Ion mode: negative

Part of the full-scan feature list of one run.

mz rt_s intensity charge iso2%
377.700 20 1.6e1 - -
214.825 20 1.4e1 - -
365.711 21 3.9e1 - -
456.661 21 2.5e1 - -
445.674 21 2.2e1 - -
655.504 21 1.9e1 - -
486.668 21 1.6e1 - -
375.699 21 1.2e1 - -
706.469 21 1.0e1 - -
220.819 22 2.6e1 - -
148.900 23 1.5e1 - -
163.882 24 1.7e1 - -
289.774 24 1.5e1 - -
219.822 24 1.5e1 - -
667.526 24 1.4e1 - -
296.782 26 2.7e1 - -
610.587 26 1.9e1 - -
448.747 26 1.6e1 - -
393.818 26 1.5e1 - -
391.821 26 1.3e1 - -
378.706 26 1.3e1 - -
244.852 27 2.1e1 - -
216.821 27 1.7e1 - -
785.468 27 1.2e1 - -
701.491 27 1.2e1 - -
537.576 27 9.1e0 - -
340.848 28 2.0e1 - -
512.613 28 1.9e1 - -
217.824 28 1.8e1 - -
434.665 28 1.7e1 - -
234.862 28 1.4e1 - -
373.730 28 1.2e1 - -
503.608 29 2.0e1 - -
416.761 29 1.7e1 - -
588.579 29 1.6e1 - -
542.705 29 1.2e1 - -
101.964 29 1.0e1 - -
242.862 30 2.2e1 - -
647.615 30 1.7e1 - -
513.600 30 1.6e1 - -
